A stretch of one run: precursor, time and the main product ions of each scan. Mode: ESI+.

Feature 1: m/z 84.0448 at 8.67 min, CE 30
55.055	16
56.050	18
56.966	1
67.055	1
71.952	2
76.063	1
84.045	100

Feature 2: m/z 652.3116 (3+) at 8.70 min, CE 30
159.059	44
171.113	34
181.138	26
199.109	29
205.064	41
217.082	25
240.134	34
261.158	35
286.125	27
314.137	100
526.272	56
528.235	41
550.261	28
551.278	41
663.342	30
760.866	30
826.901	39
1929.700	34

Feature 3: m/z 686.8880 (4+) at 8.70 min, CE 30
641.364	27
654.868	36
655.123	21
678.387	22
682.647	31
683.392	20
686.894	100
759.931	33
760.428	29
770.408	77
795.463	80
795.947	64
796.465	23
931.533	36
932.045	21
932.531	22
940.495	22
1027.545	23

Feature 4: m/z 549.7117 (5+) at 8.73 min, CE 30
253.168	18
466.274	30
512.322	23
549.710	25
578.995	19
621.355	52
621.693	25
641.364	27
695.879	26
696.384	25
742.417	29
770.405	100
771.405	27
795.464	29
795.975	21
796.465	32
1907.383	20
2229.205	18

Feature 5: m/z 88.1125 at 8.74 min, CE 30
56.050	4
68.050	3
69.071	3
70.066	100
72.045	3
72.999	10

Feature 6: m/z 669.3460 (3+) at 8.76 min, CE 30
147.113	35
187.072	29
213.085	47
226.119	100
244.130	87
260.196	39
344.131	26
530.198	57
549.270	26
587.423	56
702.454	31
773.318	50
849.524	26
886.377	75
887.379	27
936.569	48
937.548	32
1007.597	80

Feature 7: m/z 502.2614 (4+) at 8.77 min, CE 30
147.113	29
164.061	32
185.126	36
209.534	33
213.121	38
218.044	32
244.130	53
257.592	30
262.077	32
266.292	36
322.106	33
504.301	34
569.262	100
1007.597	39

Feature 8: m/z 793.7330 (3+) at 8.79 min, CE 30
518.280	44
554.273	40
554.769	28
562.774	49
563.281	32
568.772	28
619.319	19
756.427	38
761.404	17
885.452	24
956.509	20
1015.530	24
1027.545	22
1114.551	100
1115.582	29
1116.572	20
1227.666	39
1228.646	21

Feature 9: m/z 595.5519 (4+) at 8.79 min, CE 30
268.077	34
275.214	37
518.280	100
619.319	55
631.662	57
631.994	69
677.349	69
677.684	61

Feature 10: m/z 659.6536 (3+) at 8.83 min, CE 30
136.077	67
209.092	32
226.118	57
733.274	29
745.864	32
750.308	29
756.407	33
814.393	39
814.900	40
815.408	26
885.477	33
886.478	29
956.509	55
957.492	34
1027.545	41
1114.564	100
1115.578	67
1227.666	27

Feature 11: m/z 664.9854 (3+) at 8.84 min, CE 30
190.232	23
209.092	31
226.118	100
244.130	34
267.101	43
359.161	29
682.410	28
708.425	48
732.898	24
750.308	42
772.422	38
815.386	27
908.508	34
972.503	44
1066.580	86
1067.572	57
1130.574	56
1131.548	33

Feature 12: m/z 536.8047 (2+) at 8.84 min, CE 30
86.097	88
127.015	12
129.102	20
147.113	20
183.149	100
197.128	11
211.143	25
220.678	11
227.131	13
326.169	37
367.196	17
438.232	25
497.286	11
567.027	12
634.352	92
635.352	28
749.382	66
862.469	30

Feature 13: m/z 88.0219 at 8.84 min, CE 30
56.050	5
60.082	2
69.071	9
70.066	100
72.999	9

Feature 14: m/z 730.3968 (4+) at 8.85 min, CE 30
213.159	100
813.754	59
869.794	51
870.135	73
870.476	68
903.156	93
903.491	50
903.980	59
904.470	59
968.031	81
968.517	50
969.032	61
969.518	46
1024.552	64
1117.103	66
1117.599	58
1219.627	42
1220.153	54

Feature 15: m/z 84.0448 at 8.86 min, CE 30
55.055	16
56.050	19
71.952	2
78.062	1
84.045	100

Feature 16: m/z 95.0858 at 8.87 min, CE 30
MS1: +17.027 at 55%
55.055	14
56.935	8
67.055	71
95.086	100

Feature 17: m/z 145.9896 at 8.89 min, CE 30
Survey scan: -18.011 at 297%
56.600	23
70.673	100
76.833	23
102.082	40
107.764	23
111.577	27
116.098	22

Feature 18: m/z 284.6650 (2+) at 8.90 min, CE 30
57.071	6
58.066	9
72.082	28
120.081	100
121.085	8
140.144	10
166.087	15
245.128	3
274.187	5
287.151	30
288.151	5
304.178	25
305.182	5
375.251	7
403.245	3
404.230	3
421.253	22
422.255	5

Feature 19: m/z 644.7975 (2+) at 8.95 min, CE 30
101.072	20
102.055	18
114.055	38
130.050	29
133.061	40
148.060	100
197.128	18
219.098	84
229.082	59
231.098	21
244.093	87
246.110	55
326.174	19
357.143	73
387.154	15
470.224	36
553.260	24
571.277	17

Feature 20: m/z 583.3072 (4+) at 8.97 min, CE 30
171.114	15
175.090	7
228.135	27
299.174	8
358.710	11
615.362	7
699.391	6
716.412	100
717.411	31
815.478	16
816.469	6
886.498	23
887.530	10
894.467	13
960.505	6
996.018	6
1014.610	15
1203.548	12

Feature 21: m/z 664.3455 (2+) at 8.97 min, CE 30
97.726	7
143.117	22
171.113	9
201.123	100
229.118	97
230.121	8
300.157	57
628.382	76
629.386	24
814.446	58
815.436	20
911.451	7
929.474	68
930.465	24
1028.529	21
1029.516	10
1099.585	18
1100.574	9

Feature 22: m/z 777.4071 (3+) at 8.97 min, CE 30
171.111	13
228.135	51
299.173	20
313.225	16
716.411	100
717.411	40
815.468	20
886.501	42
887.499	15
894.467	11
894.974	12
960.505	11
995.989	13
1014.612	19
1109.073	10
1127.695	11
1203.548	12
1361.810	12

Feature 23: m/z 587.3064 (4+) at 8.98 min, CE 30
171.111	12
188.372	9
228.135	22
257.533	8
332.770	9
520.976	9
615.362	9
716.412	100
717.415	30
815.474	19
816.491	10
886.528	24
894.467	11
2168.004	11

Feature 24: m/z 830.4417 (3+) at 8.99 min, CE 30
186.124	18
195.076	19
200.104	15
213.088	31
230.115	67
262.104	31
341.146	18
358.174	41
359.153	100
458.223	16
670.360	15
769.435	20
906.480	15
1005.565	28
1104.631	34
1105.601	20
1462.754	26
1463.761	21

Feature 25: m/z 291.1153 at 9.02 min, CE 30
58.066	2
87.027	5
88.076	4
97.065	2
115.021	3
159.091	100
160.095	5
169.087	3
195.102	2
205.170	2
253.880	6
291.119	6

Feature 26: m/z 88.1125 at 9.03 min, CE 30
56.050	4
60.082	3
68.050	3
69.071	3
70.066	100
72.045	3
72.999	9

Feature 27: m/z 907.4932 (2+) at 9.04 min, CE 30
129.101	17
214.154	13
230.115	61
242.148	12
296.163	9
313.188	13
323.172	12
358.175	45
471.260	12
486.240	25
524.285	13
542.293	14
599.319	34
670.348	13
787.438	100
788.439	41
1027.576	11
1144.621	13

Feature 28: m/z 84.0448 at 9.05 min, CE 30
53.039	2
55.055	26
56.050	22
67.981	1
71.952	1
84.045	100

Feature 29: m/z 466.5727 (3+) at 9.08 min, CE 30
120.081	7
129.102	21
134.046	12
136.076	12
186.124	21
235.145	11
263.138	6
287.146	7
331.176	8
338.674	7
349.187	11
448.259	10
462.270	7
519.266	8
581.291	15
591.253	100
592.251	28
704.331	18

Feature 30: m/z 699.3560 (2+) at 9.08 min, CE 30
129.102	100
136.076	53
186.124	66
235.146	32
569.304	20
574.298	32
574.806	22
583.302	44
583.811	19
591.253	53
704.335	31
789.421	17
817.429	58
818.422	21
874.445	59
875.451	22
891.466	40
1002.533	46

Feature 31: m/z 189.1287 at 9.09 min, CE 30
67.055	5
69.071	45
84.961	3
109.101	100
110.105	6
115.057	11
127.113	2
172.115	4

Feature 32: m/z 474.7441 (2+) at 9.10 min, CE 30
70.066	33
84.081	9
86.097	47
102.055	16
129.102	22
130.065	15
132.080	33
159.091	79
170.061	100
227.102	38
243.135	20
289.132	15
306.161	10
356.146	31
445.225	16
469.231	11
487.240	40
615.336	11

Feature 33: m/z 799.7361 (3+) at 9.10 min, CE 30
166.085	90
187.144	78
212.103	37
216.096	31
229.296	30
231.115	33
276.135	100
277.116	49
296.091	30
387.038	30
431.268	34
445.267	40
462.289	32
501.807	29
636.386	34
889.514	37
1314.374	39
2107.636	35

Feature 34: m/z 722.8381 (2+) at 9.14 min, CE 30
120.081	100
177.102	15
217.134	52
245.128	32
306.145	16
334.139	11
350.173	48
906.434	10
936.406	14
979.443	12
1007.460	32
1008.447	15
1050.489	52
1051.492	27
1078.487	52
1079.482	12
1094.521	35
1095.501	16

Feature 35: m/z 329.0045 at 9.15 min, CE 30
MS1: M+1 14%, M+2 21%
57.071	7
59.032	5
61.011	4
71.086	5
73.047	4
75.027	17
77.042	4
83.086	2
85.102	5
91.058	6
93.037	14
97.102	4
98.985	100
103.058	3
105.074	2
117.074	5
174.993	9
176.988	4

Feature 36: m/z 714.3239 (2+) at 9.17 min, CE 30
120.081	100
177.102	14
217.134	39
245.127	28
253.118	17
306.145	15
350.173	26
906.434	10
936.378	11
979.443	18
1007.445	29
1050.495	41
1051.479	24
1058.499	10
1078.500	25
1079.482	11
1094.505	21
1095.501	14

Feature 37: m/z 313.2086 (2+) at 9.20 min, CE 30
70.278	10
73.029	6
80.055	12
87.045	5
89.061	100
90.064	4
91.055	14
102.068	16
117.074	5
124.081	10
133.086	67
134.090	5
146.094	5
149.023	8
155.099	10
169.085	5
177.113	20
226.878	5

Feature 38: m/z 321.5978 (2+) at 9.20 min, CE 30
76.022	12
91.055	16
97.736	4
98.061	5
114.038	23
160.043	100
161.046	6
162.021	13
176.072	4
179.049	18
217.063	15
218.059	23
220.042	5
233.058	19
290.095	8
308.089	6
318.092	4
336.099	14

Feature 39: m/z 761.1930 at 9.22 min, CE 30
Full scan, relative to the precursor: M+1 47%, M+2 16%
122.027	8
130.049	22
145.061	10
160.043	11
176.071	15
177.033	36
195.026	7
199.072	7
217.063	17
231.044	47
235.022	22
265.032	6
295.074	14
297.088	11
298.053	100
352.065	10
473.118	11
527.133	15

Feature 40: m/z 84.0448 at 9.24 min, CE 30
55.055	42
56.050	22
71.952	2
84.045	100

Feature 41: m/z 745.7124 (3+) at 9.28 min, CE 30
191.118	36
201.087	40
272.089	54
290.099	82
295.131	100
385.137	58
403.141	65
516.235	52
914.484	52
914.972	38
935.475	49
936.001	36
957.013	43
957.519	49
971.005	57
971.524	60
972.010	36
1198.653	40

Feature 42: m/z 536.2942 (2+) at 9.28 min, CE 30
84.045	21
86.097	100
110.072	75
132.102	48
231.171	37
327.710	72
328.212	31
378.139	55
396.151	40
398.209	79
398.714	31
407.214	27
425.233	34
447.748	69
448.250	27
710.324	32
728.346	23
841.410	28

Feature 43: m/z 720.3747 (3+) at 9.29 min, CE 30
176.108	11
221.127	13
242.112	15
285.154	12
311.122	100
312.129	14
313.152	27
589.834	19
710.394	25
710.893	15
745.915	19
746.409	12
868.460	13
1150.669	27
1151.663	14
1178.671	48
1179.680	39
1180.681	13

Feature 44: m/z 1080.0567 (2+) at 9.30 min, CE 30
216.132	16
311.122	47
313.152	29
643.340	16
868.968	15
981.442	16
1051.608	14
1150.667	78
1151.668	52
1178.674	100
1179.670	59
1180.653	19
1462.810	14
1490.799	15
1695.840	15
1736.909	13
1820.996	15
1822.047	20

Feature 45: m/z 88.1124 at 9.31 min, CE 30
56.050	5
69.071	3
70.066	100
71.069	2
72.045	3
72.999	8

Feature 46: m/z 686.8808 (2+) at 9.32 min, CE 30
120.081	17
129.102	17
166.085	15
212.103	55
215.138	15
277.116	31
280.169	15
325.188	19
377.728	13
474.763	13
483.284	19
582.406	14
754.463	100
755.461	25
822.521	14
965.522	28
966.548	15
1050.639	12

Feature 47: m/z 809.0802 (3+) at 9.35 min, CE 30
199.181	39
212.104	41
216.098	32
231.111	27
276.135	100
277.115	66
294.144	25
445.285	24
459.285	32
484.209	24
515.826	23
691.389	29
804.472	32
917.557	54
918.555	26
1030.645	24
1504.818	21
1561.867	23

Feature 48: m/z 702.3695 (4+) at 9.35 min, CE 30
231.171	64
239.114	87
266.160	61
318.119	46
336.129	52
354.140	100
482.238	85
608.584	56
632.325	56
662.856	76
711.349	49
783.389	56
816.402	59
822.409	61
860.096	48
998.019	56
1048.542	59
1084.545	47

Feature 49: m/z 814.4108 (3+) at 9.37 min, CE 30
199.181	35
212.103	53
216.096	31
231.115	33
235.074	21
276.135	100
277.116	56
445.285	33
474.322	24
484.213	25
541.240	23
593.383	21
664.266	23
789.434	28
789.918	23
804.477	28
917.562	32
1030.645	25

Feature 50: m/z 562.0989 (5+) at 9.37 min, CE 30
248.860	72
392.203	100
527.074	86
549.038	76
608.584	86
609.083	85
633.836	80
638.095	93
818.419	94

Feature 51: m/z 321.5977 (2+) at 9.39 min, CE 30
70.066	3
70.546	6
76.022	9
91.055	15
114.038	26
160.043	100
161.046	3
162.022	11
176.072	6
179.049	18
217.064	14
218.058	23
220.042	7
233.060	21
245.058	3
290.095	7
308.089	4
336.099	12

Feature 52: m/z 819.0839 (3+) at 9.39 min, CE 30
199.181	32
216.099	61
276.135	100
277.116	91
295.141	33
748.440	45
757.434	60
757.928	40
862.974	42
864.491	37
970.521	31
1030.645	38
1173.702	30
1239.252	30
1428.817	30
1633.310	35
1726.589	31
2296.684	31

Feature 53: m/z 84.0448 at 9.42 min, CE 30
55.055	41
56.050	21
67.055	1
71.952	1
84.045	100

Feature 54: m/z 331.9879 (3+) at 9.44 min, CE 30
98.985	14
117.074	8
131.088	4
140.144	100
141.147	9
253.129	6
299.276	7
371.851	15
372.348	4
427.916	12
428.409	5
464.418	4
603.550	18
604.564	5
715.671	21
716.689	10
741.689	4
742.691	6

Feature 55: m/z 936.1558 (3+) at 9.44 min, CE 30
239.114	52
266.160	79
310.115	61
336.129	43
354.140	100
482.238	71
529.377	54
821.761	47
893.149	48
962.995	58
963.505	42
1097.602	65
1098.085	78
1098.568	51
1112.584	49
1163.133	81
1163.622	97
1164.150	46

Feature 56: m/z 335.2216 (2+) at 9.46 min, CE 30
73.029	8
80.055	16
80.557	3
87.045	5
89.060	100
90.064	4
102.068	18
116.071	3
124.081	12
131.070	3
133.086	66
134.090	4
146.094	4
155.099	5
177.113	18
217.064	16
220.042	6
221.139	4

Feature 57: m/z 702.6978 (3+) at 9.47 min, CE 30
166.086	100
201.088	30
237.125	29
242.149	24
272.088	38
290.099	60
385.138	27
403.139	25
787.416	19
864.466	29
993.515	18
997.507	22
1106.591	23
1198.649	18
1235.662	31
1236.649	26
1363.720	42
1364.728	27

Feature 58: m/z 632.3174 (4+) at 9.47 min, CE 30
287.151	36
304.178	32
550.322	33
627.795	37
636.310	49
636.813	51
641.795	37
642.305	37
665.340	100
680.689	68
681.026	64
681.363	38
692.859	50
707.853	35
726.374	43
726.708	37
1020.521	50
1021.016	32

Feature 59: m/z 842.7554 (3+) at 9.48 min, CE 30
627.792	34
628.303	24
636.308	59
636.809	29
642.305	18
665.341	46
692.859	18
693.361	17
756.427	20
885.477	17
908.455	30
956.517	35
1027.540	37
1114.557	100
1115.579	63
1116.572	19
1227.661	41
1228.645	23

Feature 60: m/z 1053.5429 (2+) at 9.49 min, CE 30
201.089	25
272.089	36
290.099	55
385.138	64
403.144	100
516.236	48
864.467	36
1053.552	59
1106.580	40
1107.603	23
1235.661	53
1236.653	29
1363.720	95
1364.719	53
1365.726	25
1462.818	55
1463.834	28
1590.827	38

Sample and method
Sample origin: Homo sapiens
Mass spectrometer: Agilent 6545 QTOF
This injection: strain: MDA-MB-231; genotype: control (empty vector); extract: 80% methanol; material: breast cancer cells; chromatography: Reversed phase; Agilent InfityLab Poroshell 120 SB-C18 (100 x 2.1mm, 2.7um)
Dataset: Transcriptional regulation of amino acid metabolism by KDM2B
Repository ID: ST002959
